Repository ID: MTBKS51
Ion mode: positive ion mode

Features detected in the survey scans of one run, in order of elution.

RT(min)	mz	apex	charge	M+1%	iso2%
1.60	307.071	3.2e1	-	-	-
1.67	326.960	1.2e2	1	21	-
1.67	256.963	8.1e1	-	-	-
1.67	285.938	5.8e1	-	-	-
1.67	228.006	5.0e1	-	-	-
1.67	228.966	1.3e2	1	21	-
1.74	141.959	1.4e2	1	15	21
1.77	277.063	3.3e1	-	-	-
1.78	270.096	4.4e1	-	-	-
1.79	130.965	6.3e1	-	-	-
1.80	124.040	3.2e1	-	-	-
1.84	113.964	9.5e1	-	-	-
1.84	309.024	5.3e1	-	-	-
1.84	471.097	3.7e1	-	-	-
1.87	355.070	9.4e1	-	-	-
1.87	312.126	7.8e1	-	-	-
1.88	165.054	1.0e2	-	-	-
1.88	538.111	7.2e1	-	-	-
1.88	136.075	5.9e1	-	-	-
1.88	298.564	5.2e1	-	-	-
1.88	275.563	4.5e1	-	-	-
1.88	667.045	3.4e1	-	-	-
1.89	130.051	6.8e1	-	-	-
1.89	241.155	4.6e1	-	-	-
1.89	101.026	4.0e1	-	-	-
1.90	328.116	4.5e1	-	-	-
1.97	425.018	1.3e2	-	-	-
1.97	160.079	1.1e2	-	-	-
1.97	583.153	7.9e1	-	-	-
1.97	142.070	3.6e1	-	-	-
1.98	505.977	1.2e2	-	-	-
1.98	476.017	4.5e1	-	-	-
1.99	176.038	4.3e1	-	-	-
2.00	138.092	6.6e1	-	-	-
2.03	147.049	4.7e1	-	-	-
2.03	152.059	4.4e1	-	-	-
2.04	284.098	3.2e1	-	-	-
2.08	128.952	5.8e1	-	-	-
2.08	102.127	5.5e1	-	-	-
2.11	375.108	3.9e1	-	-	-
2.11	356.128	3.7e1	-	-	-
2.17	229.150	4.8e1	-	-	-
2.18	124.038	6.3e1	-	-	-
2.18	186.956	5.0e1	-	-	-
2.21	361.131	3.9e1	-	-	-
2.27	323.060	8.6e1	-	-	-
2.30	128.952	6.6e1	-	-	-
2.31	130.967	8.6e1	-	-	-
2.33	102.013	4.2e1	-	-	-
2.34	224.074	3.9e1	-	-	-
2.35	386.123	3.5e1	-	-	-
2.36	262.991	6.0e1	-	-	-
2.37	129.038	6.1e1	-	-	-
2.37	101.043	4.7e1	-	-	-
2.38	129.036	6.2e1	-	-	-
2.38	130.009	4.9e1	-	-	-
2.39	209.044	1.4e2	-	-	-
2.41	192.064	6.2e1	-	-	-
2.41	211.082	3.3e1	-	-	-
2.42	164.070	1.2e2	-	-	-
2.44	357.990	7.7e1	-	-	-
2.44	138.055	9.3e1	-	-	-
2.44	125.024	6.4e1	-	-	-
2.46	102.013	4.2e1	-	-	-
2.50	443.152	4.2e1	-	-	-
2.51	327.048	6.4e1	-	-	-
2.51	370.093	3.2e1	-	-	-
2.52	127.040	9.3e1	-	-	-
2.52	385.099	6.1e1	-	-	-
2.52	461.953	4.8e1	-	-	-
2.52	223.050	4.7e1	-	-	-
2.52	109.029	4.2e1	-	-	-
2.53	310.074	6.7e1	-	-	-
2.55	167.091	9.8e1	-	-	-
2.55	121.085	5.5e1	-	-	-
2.59	365.188	3.9e1	-	-	-
2.60	394.188	4.2e1	-	-	-
2.60	158.003	1.1e2	-	-	-
2.61	342.109	4.1e1	-	-	-
2.62	373.037	3.3e1	-	-	-
2.63	358.084	9.0e1	-	-	-
2.63	186.957	6.4e1	-	-	-
2.63	112.074	3.2e1	-	-	-
2.64	158.081	1.3e2	-	-	-
2.67	178.090	3.3e1	-	-	-
2.70	220.116	1.4e2	-	-	-
2.72	770.151	4.5e1	-	-	-
2.72	228.050	3.7e1	-	-	-
2.73	282.975	6.9e1	-	-	-
2.73	182.045	4.4e1	-	-	-
2.73	206.044	4.2e1	-	-	-
2.78	113.964	1.3e2	-	-	-
2.81	283.073	5.4e1	-	-	-
2.82	174.969	3.9e1	-	-	-
2.82	793.085	3.3e1	1	73	-
2.82	453.053	5.2e1	-	-	-
2.85	355.104	4.6e1	-	-	-
2.88	158.003	1.1e2	-	-	-
2.90	192.143	7.1e1	-	-	-
2.92	186.959	5.9e1	-	-	-
2.93	570.083	8.4e1	-	-	-
2.97	434.006	4.5e1	-	-	-
3.01	239.148	6.0e1	-	-	-
3.02	130.066	8.9e1	-	-	-
3.02	102.014	4.1e1	-	-	-
3.04	396.012	9.4e1	-	-	-
3.04	313.924	5.7e1	-	-	-
3.05	182.048	1.4e2	-	-	-
3.05	957.153	1.3e2	-	-	-
3.05	181.055	1.3e2	-	-	-
3.05	668.980	1.0e2	1	43	41
3.05	654.005	9.6e1	-	-	-
3.05	507.940	8.5e1	-	-	-
3.05	376.068	7.9e1	-	-	-
3.05	817.053	5.5e1	-	-	-
3.05	897.014	5.4e1	1	40	-
3.05	404.035	5.0e1	-	-	-
3.05	959.156	4.9e1	-	-	-
3.05	448.012	4.9e1	-	-	-
3.05	768.946	4.7e1	-	-	-
3.05	1159.019	4.1e1	-	-	-
3.05	898.998	3.6e1	-	-	-
3.06	767.953	1.0e2	-	-	-
3.06	196.047	7.7e1	-	-	-
3.06	867.041	7.0e1	-	-	-
3.06	294.097	6.7e1	-	-	-
3.06	1092.025	6.3e1	-	-	-
3.06	769.952	5.7e1	-	-	-
3.06	767.124	4.7e1	-	-	-
3.06	397.004	4.6e1	-	-	-
3.06	780.147	4.0e1	-	-	-
3.06	638.033	3.6e1	-	-	-
3.06	128.053	3.4e1	-	-	-
3.07	358.095	6.0e1	-	-	-
3.07	397.012	4.6e1	-	-	-
3.07	380.055	3.8e1	-	-	-
3.08	196.044	6.6e1	-	-	-
3.08	160.078	6.0e1	-	-	-
3.08	479.967	5.1e1	-	-	-
3.08	914.021	5.0e1	1	55	-
3.11	392.143	6.8e1	-	-	-
3.13	702.178	3.7e1	-	-	-
3.14	673.231	4.9e1	-	-	-
3.15	334.031	1.3e2	-	-	-
3.15	117.092	7.4e1	-	-	-
3.15	332.020	5.5e1	-	-	-
3.15	163.094	3.2e1	-	-	-
3.17	186.955	5.8e1	-	-	-
3.18	339.984	6.3e1	-	-	-
3.19	155.035	4.9e1	-	-	-
3.21	191.036	8.5e1	-	-	-
3.22	111.020	4.4e1	-	-	-
3.22	189.076	3.8e1	-	-	-
3.24	102.013	4.6e1	-	-	-
3.25	158.003	1.0e2	-	-	-
3.28	186.954	6.4e1	-	-	-
3.28	307.163	5.5e1	-	-	-
3.29	111.018	4.1e1	-	-	-
3.33	209.057	9.0e1	-	-	-
3.33	184.116	7.4e1	-	-	-
3.33	819.148	7.4e1	-	-	-
3.33	950.010	6.9e1	-	-	-
3.33	189.049	5.8e1	-	-	-
3.33	259.123	4.7e1	-	-	-
3.33	872.076	4.7e1	-	-	-
3.33	283.172	3.9e1	-	-	-
3.34	864.191	1.4e2	-	-	-
3.34	467.061	8.9e1	-	-	-
3.34	737.189	7.6e1	-	-	-
3.34	393.064	7.3e1	1	19	-
3.34	449.052	7.1e1	-	-	-
3.34	367.091	5.8e1	-	-	-
3.35	494.102	1.2e2	-	-	-
3.35	391.084	3.8e1	-	-	-
3.41	411.077	6.9e1	-	-	-
3.42	440.028	1.3e2	-	-	-
3.42	404.144	7.7e1	-	-	-
3.42	425.074	4.5e1	-	-	-
3.48	249.085	7.0e1	-	-	-
3.48	186.956	6.8e1	-	-	-
3.51	128.952	7.2e1	-	-	-
3.53	757.195	1.0e2	1	33	-
3.60	539.116	9.6e1	-	-	-
3.60	102.015	4.1e1	-	-	-
3.61	102.013	4.9e1	-	-	-
3.66	111.983	3.8e1	-	-	-
3.68	158.003	1.1e2	-	-	-
3.70	186.958	6.7e1	-	-	-
3.73	194.067	1.4e2	1	11	-
3.73	409.023	1.2e2	-	-	-
3.73	422.132	9.5e1	-	-	-
3.73	489.984	6.4e1	-	-	-
3.73	182.065	5.9e1	-	-	-
3.73	380.072	5.2e1	-	-	-
3.73	649.065	3.8e1	-	-	-
3.74	210.065	3.8e1	-	-	-
3.74	477.982	3.5e1	-	-	-
3.74	400.011	3.2e1	-	-	-
3.75	160.078	3.4e1	-	-	-
3.77	128.955	5.9e1	-	-	-
